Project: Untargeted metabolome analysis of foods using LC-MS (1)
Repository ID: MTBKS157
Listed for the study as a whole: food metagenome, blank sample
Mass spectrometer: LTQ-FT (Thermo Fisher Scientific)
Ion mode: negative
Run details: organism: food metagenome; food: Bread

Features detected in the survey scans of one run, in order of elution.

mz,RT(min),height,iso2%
1076.146,10.97,2.3e4,-
917.169,10.97,2.1e4,-
1110.139,10.97,2.1e4,-
1404.749,10.97,2.0e4,-
1246.115,10.97,1.8e4,-
180.973,10.97,1.8e4,-
1212.120,10.97,1.7e4,-
1028.866,10.97,1.6e4,-
995.621,10.97,1.6e4,-
1042.653,10.97,1.5e4,-
892.795,10.97,1.5e4,-
927.634,10.97,1.5e4,-
842.876,10.97,1.5e4,-
1401.341,10.97,1.4e4,-
859.144,10.97,1.3e4,-
953.740,10.97,1.3e4,-
1277.263,10.97,1.3e4,-
1327.644,10.97,1.1e4,-
827.354,11.00,4.4e4,-
1106.790,11.00,4.3e4,-
759.367,11.00,4.0e4,-
963.330,11.00,4.0e4,-
929.337,11.00,3.6e4,-
554.904,11.00,3.4e4,-
691.379,11.00,3.3e4,-
895.342,11.00,3.2e4,-
1140.784,11.00,3.2e4,-
394.613,11.00,3.0e4,-
1039.305,11.00,2.9e4,-
1174.779,11.00,2.8e4,-
702.213,11.00,2.7e4,-
1107.293,11.00,2.5e4,-
1073.299,11.00,2.4e4,-
1302.767,11.00,2.4e4,-
180.973,11.00,2.3e4,-
1148.772,11.00,2.2e4,-
974.165,11.00,2.2e4,-
842.827,11.00,2.1e4,-
1242.767,11.00,2.1e4,-
522.914,11.00,1.8e4,-
838.191,11.00,1.8e4,-
1235.281,11.00,1.5e4,-
1337.263,11.00,1.5e4,-
733.360,11.00,1.4e4,-
1123.177,11.00,1.2e4,-
1472.734,11.00,1.2e4,-
817.737,11.00,1.0e4,-
468.897,11.03,4.4e4,-
664.871,11.03,3.8e4,-
630.878,11.03,3.7e4,-
995.119,11.03,3.7e4,-
552.453,11.03,3.3e4,-
927.132,11.03,3.2e4,-
657.386,11.03,2.7e4,-
1097.102,11.03,2.4e4,-
1029.615,11.03,2.4e4,-
1008.159,11.03,2.3e4,-
400.909,11.03,2.2e4,-
903.329,11.03,2.2e4,-
961.627,11.03,2.1e4,-
1063.107,11.03,2.1e4,-
1046.789,11.03,2.1e4,-
1310.753,11.03,2.1e4,-
937.324,11.03,2.0e4,-
1219.363,11.03,1.9e4,-
914.094,11.03,1.6e4,-
1114.778,11.03,1.6e4,-
872.184,11.03,1.6e4,-
824.807,11.03,1.6e4,-
1335.409,11.03,1.5e4,-
688.832,11.03,1.4e4,-
1097.603,11.03,1.4e4,-
332.922,11.03,1.3e4,-
1151.375,11.07,4.4e4,-
961.125,11.07,3.9e4,-
623.392,11.07,3.4e4,-
862.852,11.07,2.6e4,-
893.139,11.07,1.8e4,-
1175.280,11.07,1.3e4,-
772.839,11.11,4.3e4,-
1239.290,11.11,2.6e4,-
1016.076,11.11,2.4e4,-
613.877,11.11,1.9e4,-
756.820,11.11,1.7e4,-
501.014,11.11,1.1e4,-
390.901,11.14,3.8e4,-
394.624,11.14,2.8e4,-
1057.308,11.14,2.3e4,-
982.081,11.14,1.5e4,-
915.182,11.18,3.2e4,-
460.386,11.18,2.5e4,-
479.856,11.18,1.8e4,-
521.092,11.18,1.5e4,-
847.195,11.22,4.1e4,-
502.849,11.22,3.9e4,-
609.541,11.22,1.5e4,-
521.469,11.22,1.4e4,-
520.841,11.22,1.4e4,-
482.857,11.22,1.3e4,-
550.780,11.25,4.3e4,-
490.824,11.25,4.3e4,-
931.232,11.25,4.1e4,-
422.836,11.25,4.0e4,-
1083.257,11.25,3.4e4,-
424.833,11.25,3.3e4,-
356.846,11.25,3.2e4,-
298.887,11.25,3.0e4,-
837.167,11.25,2.4e4,-
238.932,11.25,2.2e4,-
747.873,11.25,1.6e4,-
658.664,11.29,4.2e4,-
610.735,11.29,3.7e4,-
600.706,11.29,3.7e4,-
1104.899,11.29,3.7e4,-
606.740,11.29,3.6e4,-
542.747,11.29,3.5e4,-
354.849,11.29,3.1e4,-
552.451,11.29,3.0e4,-
474.760,11.29,2.4e4,-
538.754,11.29,2.1e4,-
481.352,11.29,1.4e4,-
230.900,11.29,1.3e4,-
614.044,11.29,1.2e4,-
286.861,11.32,4.4e4,-
656.667,11.32,4.4e4,-
424.967,11.32,4.4e4,-
532.719,11.32,4.3e4,-
472.763,11.32,4.1e4,-
530.722,11.32,3.7e4,-
646.638,11.32,3.5e4,-
288.858,11.32,3.4e4,-
404.776,11.32,3.3e4,-
502.233,11.32,3.1e4,-
470.766,11.32,3.0e4,-
592.674,11.32,3.0e4,-
920.745,11.32,2.9e4,-
545.172,11.32,2.6e4,-
414.804,11.32,2.5e4,-
827.137,11.32,2.4e4,-
885.096,11.32,2.3e4,-
368.306,11.32,2.2e4,-
604.654,11.32,2.1e4,-
670.720,11.32,2.1e4,-
587.183,11.32,1.7e4,-
518.696,11.32,1.6e4,-
559.023,11.32,1.2e4,-
512.661,11.35,4.2e4,-
462.734,11.35,4.1e4,-
520.693,11.35,3.8e4,-
336.788,11.35,3.8e4,-
276.833,11.35,3.7e4,-
522.690,11.35,3.4e4,-
464.732,11.35,3.2e4,-
514.658,11.35,3.1e4,-
582.646,11.35,3.0e4,-
648.635,11.35,3.0e4,-
638.607,11.35,3.0e4,-
814.480,11.35,2.9e4,-
424.958,11.35,2.9e4,-
640.604,11.35,2.8e4,-
617.154,11.35,2.8e4,-
820.424,11.35,2.7e4,-
346.817,11.35,2.7e4,-
630.575,11.35,2.6e4,-
802.454,11.35,2.4e4,-
334.791,11.35,2.3e4,-
606.651,11.35,2.3e4,-
344.820,11.35,2.3e4,-
598.619,11.35,2.2e4,-
460.737,11.35,2.1e4,-
392.750,11.35,2.0e4,-
616.552,11.35,2.0e4,-
406.772,11.35,1.9e4,-
800.414,11.35,1.8e4,-
840.482,11.35,1.8e4,-
628.578,11.38,4.2e4,-
454.703,11.38,4.2e4,-
620.547,11.38,4.0e4,-
618.549,11.38,4.0e4,-
572.617,11.38,3.5e4,-
804.451,11.38,3.4e4,-
510.664,11.38,3.4e4,-
584.597,11.38,3.3e4,-
588.591,11.38,3.3e4,-
394.747,11.38,3.2e4,-
798.417,11.38,2.7e4,-
596.622,11.38,2.6e4,-
446.671,11.38,2.5e4,-
396.744,11.38,2.5e4,-
324.763,11.38,2.5e4,-
280.827,11.38,2.3e4,-
338.786,11.38,2.3e4,-
622.544,11.38,2.2e4,-
680.502,11.38,2.2e4,-
574.614,11.38,2.1e4,-
330.753,11.38,1.8e4,-
644.552,11.38,1.8e4,-
272.795,11.38,1.5e4,-
270.798,11.41,4.3e4,-
586.594,11.41,4.1e4,-
500.635,11.41,4.1e4,-
326.760,11.41,4.1e4,-
266.804,11.41,3.9e4,-
328.757,11.41,3.9e4,-
442.677,11.41,3.7e4,-
634.524,11.41,3.4e4,-
822.422,11.41,3.3e4,-
678.505,11.41,2.7e4,-
692.481,11.41,2.4e4,-
694.480,11.41,2.3e4,-
210.842,11.41,1.6e4,-
580.560,11.44,4.4e4,-
518.606,11.44,4.0e4,-
460.648,11.44,3.6e4,-
516.609,11.44,3.5e4,-
384.718,11.44,3.4e4,-
636.520,11.44,3.3e4,-
386.715,11.44,3.2e4,-
830.365,11.44,2.7e4,-
632.526,11.44,2.2e4,-
979.162,11.44,2.2e4,-
933.027,11.46,4.3e4,-
666.879,11.46,4.1e4,-
828.932,11.46,3.9e4,-
730.828,11.46,3.8e4,-
833.082,11.46,3.5e4,-
994.980,11.46,3.5e4,-
672.870,11.46,3.4e4,-
782.796,11.46,2.4e4,-
723.043,11.46,2.1e4,-
483.722,11.46,2.0e4,-
422.797,11.46,1.6e4,-
628.888,11.49,4.5e4,-
665.085,11.49,4.2e4,-
893.041,11.49,3.7e4,-
981.159,11.49,3.5e4,-
879.061,11.49,3.4e4,-
481.781,11.49,3.0e4,-
561.638,11.49,2.7e4,-
667.082,11.49,2.6e4,-
725.040,11.49,2.6e4,-
562.515,11.49,2.4e4,-
520.967,11.49,2.1e4,-
559.891,11.49,2.1e4,-
1039.119,11.49,1.8e4,-
503.032,11.52,4.0e4,-
775.124,11.52,4.0e4,-
615.794,11.52,3.7e4,-
847.071,11.52,3.7e4,-
570.930,11.52,3.6e4,-
610.573,11.52,3.4e4,-
520.340,11.52,3.3e4,-
518.094,11.52,3.1e4,-
845.083,11.52,3.1e4,-
609.123,11.52,3.0e4,-
750.992,11.52,2.9e4,-
1085.254,11.52,2.9e4,-
611.610,11.52,2.8e4,-
777.123,11.52,2.4e4,-
1118.888,11.52,2.3e4,-
957.141,11.52,2.0e4,-
480.709,11.52,1.8e4,-
958.413,11.52,1.8e4,-
516.854,11.52,1.7e4,-
481.351,11.52,1.6e4,-
539.115,11.52,1.6e4,-
564.721,11.52,1.3e4,-
1092.225,11.55,4.4e4,-
560.763,11.55,4.3e4,-
1263.326,11.55,4.3e4,-
562.076,11.55,4.2e4,-
846.076,11.55,4.1e4,-
856.198,11.55,3.8e4,-
752.104,11.55,3.7e4,-
518.840,11.55,3.7e4,-
517.349,11.55,3.6e4,-
482.103,11.55,3.6e4,-
517.970,11.55,3.2e4,-
1265.324,11.55,2.7e4,-
563.542,11.55,2.4e4,-
517.226,11.55,2.3e4,-
960.972,11.55,2.2e4,-
541.125,11.55,2.0e4,-
565.607,11.55,2.0e4,-
963.543,11.55,1.9e4,-
516.731,11.55,1.8e4,-
482.858,11.55,1.6e4,-
564.130,11.55,1.6e4,-
749.429,11.55,1.5e4,-
1339.297,11.59,4.4e4,-
453.016,11.59,4.4e4,-
445.073,11.59,4.3e4,-
958.296,11.59,4.2e4,-
483.074,11.59,4.1e4,-
481.137,11.59,4.0e4,-
480.495,11.59,3.8e4,-
294.070,11.59,3.4e4,-
450.507,11.59,2.8e4,-
516.978,11.59,2.8e4,-
613.695,11.59,2.8e4,-
460.393,11.59,2.7e4,-
425.130,11.59,2.7e4,-
787.189,11.59,2.7e4,-
379.074,11.59,2.6e4,-
1129.416,11.59,2.6e4,-
519.589,11.59,2.5e4,-
518.342,11.59,2.2e4,-
242.080,11.59,2.0e4,-
482.211,11.59,1.8e4,-
482.319,11.59,1.7e4,-
518.218,11.59,1.6e4,-
127.332,11.59,1.4e4,-
1125.884,11.63,4.6e4,-
519.214,11.63,4.2e4,-
839.176,11.63,4.1e4,-
674.488,11.63,4.1e4,-
379.077,11.63,4.0e4,-
502.240,11.63,3.9e4,-
460.387,11.63,3.8e4,-
1354.012,11.63,3.7e4,-
920.757,11.63,3.7e4,-
1342.385,11.63,3.5e4,-
520.465,11.63,3.4e4,-
1348.940,11.63,3.4e4,-
966.129,11.63,3.1e4,-
840.154,11.63,3.0e4,-
1291.841,11.63,2.7e4,-
517.473,11.63,2.4e4,-
448.542,11.63,2.2e4,-
1367.420,11.63,2.1e4,-
480.816,11.63,2.1e4,-
161.045,11.63,2.0e4,-
450.789,11.63,1.9e4,-
1043.268,11.63,1.7e4,-
481.244,11.63,1.5e4,-
671.971,11.67,3.7e4,-
881.214,11.67,3.5e4,-
1300.417,11.67,3.1e4,-
719.234,11.67,3.0e4,101
518.716,11.67,2.6e4,-
837.225,11.67,2.6e4,-
377.095,11.67,2.4e4,-
719.240,11.67,2.3e4,-
1434.422,11.67,2.2e4,-
1394.942,11.67,2.2e4,-
844.093,11.67,2.1e4,-
448.263,11.67,2.1e4,-
559.456,11.67,1.9e4,-
377.100,11.67,1.8e4,-
719.258,11.67,1.7e4,-
377.104,11.67,1.7e4,-
481.996,11.67,1.6e4,-
540.132,11.67,1.5e4,-
612.303,11.67,1.4e4,-
719.281,11.67,1.3e4,-
143.843,11.70,4.3e4,-
1115.386,11.70,3.9e4,-
918.235,11.70,3.7e4,-
1225.375,11.70,3.7e4,-
1318.426,11.70,3.4e4,-
1403.943,11.70,3.2e4,-
472.136,11.70,2.6e4,-
1261.364,11.70,2.1e4,-
1313.409,11.70,2.0e4,-
611.957,11.70,1.8e4,-
1181.280,11.70,1.7e4,-
221.067,11.74,4.6e4,-
680.213,11.74,4.0e4,-
1200.399,11.74,3.9e4,-
916.238,11.74,3.7e4,-
424.982,11.74,3.5e4,-
1038.309,11.74,3.4e4,-
1433.921,11.74,3.1e4,-
751.776,11.74,3.1e4,-
1233.387,11.74,2.5e4,-
1262.864,11.74,1.9e4,-
1361.433,11.74,1.7e4,-
539.598,11.74,1.5e4,-
377.102,11.74,1.4e4,-
1484.965,11.74,1.4e4,-
634.174,11.74,1.4e4,-
378.407,11.74,1.2e4,-
723.057,11.74,1.2e4,-
719.267,11.74,1.1e4,-
722.174,11.74,1.1e4,-
559.166,11.76,3.9e4,-
424.974,11.76,3.7e4,-
1124.325,11.76,2.0e4,-
862.271,11.76,1.9e4,-
1074.334,11.76,1.9e4,-
842.267,11.76,1.6e4,-
578.163,11.76,1.5e4,-
1261.866,11.76,1.4e4,-
719.131,11.76,1.3e4,-
719.075,11.76,9.8e3,-
377.117,11.76,9.4e3,-
1224.379,11.79,4.5e4,-
683.226,11.79,4.2e4,-
394.629,11.79,4.0e4,-
502.247,11.79,2.8e4,-
